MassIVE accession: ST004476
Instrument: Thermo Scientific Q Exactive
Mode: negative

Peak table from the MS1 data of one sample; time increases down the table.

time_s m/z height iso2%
1048 101.011 2.1e5 -
1048 402.916 2.1e5 -
1048 159.965 1.9e5 -
1048 181.090 1.4e5 -
1048 141.125 1.3e5 -
1048 236.918 1.3e5 -
1048 158.970 6.9e5 -
1048 450.922 4.8e5 -
1048 360.932 4.1e5 -
1048 112.986 2.9e5 -
1048 530.944 1.6e5 -
1048 135.045 1.6e5 -
1048 578.951 1.6e5 -
1048 470.924 1.5e5 -
1048 338.969 1.4e5 -
1048 242.965 1.3e5 -
1048 434.948 9.3e5 -
1048 114.980 4.0e5 -
1048 412.967 3.6e5 -
1048 330.963 3.4e5 -
1048 199.170 2.7e5 -
1048 540.912 2.0e5 -
1048 329.979 1.9e5 -
1048 474.941 1.8e5 -
1048 451.983 1.7e5 -
1048 400.924 1.5e5 -
1048 162.077 1.4e5 -
1048 452.901 1.4e5 -
1049 162.940 4.4e5 -
1049 196.994 3.0e5 -
1049 245.997 2.9e5 -
1049 166.993 2.6e5 -
1049 428.940 2.2e5 -
1049 280.968 1.8e5 -
1049 328.000 1.6e5 -
1049 91.030 1.6e5 -
1049 232.979 1.4e5 -
1049 616.908 1.3e5 -
1049 302.947 9.5e5 -
1049 304.939 5.3e5 -
1049 368.919 5.2e5 -
1049 276.949 5.1e5 -
1049 392.938 2.9e5 -
1049 248.985 2.8e5 -
1049 320.913 2.5e5 -
1049 99.038 2.3e5 -
1049 261.979 1.8e5 -
1049 137.996 1.8e5 -
1049 458.909 1.4e5 -
1049 222.942 1.4e5 -
1049 281.107 1.4e5 -
1049 408.912 1.4e5 -
1049 232.965 1.2e5 -
1049 278.000 1.2e5 -
1049 369.971 1.1e5 -
1049 356.963 1.1e5 -
1049 101.981 6.6e5 -
1049 286.916 6.2e5 -
1049 172.958 6.1e5 -
1049 98.974 2.9e5 -
1049 346.937 2.5e5 -
1049 287.977 2.2e5 -
1049 150.002 1.9e5 -
1049 518.931 1.8e5 -
1049 283.029 1.5e5 -
1049 318.922 1.4e5 -
1049 370.898 1.1e5 -
1049 414.945 1.1e5 -
1049 116.929 6.9e5 -
1049 132.057 2.7e5 -
1049 105.046 1.8e5 -
1049 118.041 1.7e5 -
1049 120.057 1.5e5 -
1049 136.051 1.5e5 -
1049 264.934 1.4e5 -
1049 181.090 1.2e5 -
1049 271.945 1.2e5 -
1049 322.892 1.1e5 -
1050 73.029 8.4e5 -
1050 115.076 6.0e5 -
1050 76.970 2.9e5 -
1050 436.927 2.5e5 -
1050 145.971 2.0e5 -
1050 154.947 1.9e5 -
1050 326.908 1.6e5 -
1050 235.953 1.4e5 -
1050 97.041 1.1e5 -
1050 158.939 2.3e5 -
1050 80.012 1.3e5 -
1050 117.929 1.3e5 -
1050 115.007 1.3e5 -
1050 404.896 1.2e5 -
1050 116.929 8.6e5 -
1051 240.947 6.9e5 -
1051 126.905 3.8e5 -
1051 388.922 1.8e5 -
1051 112.986 6.1e5 -
1051 310.935 6.0e5 -
1051 376.906 2.3e5 -
1051 178.934 2.2e5 -
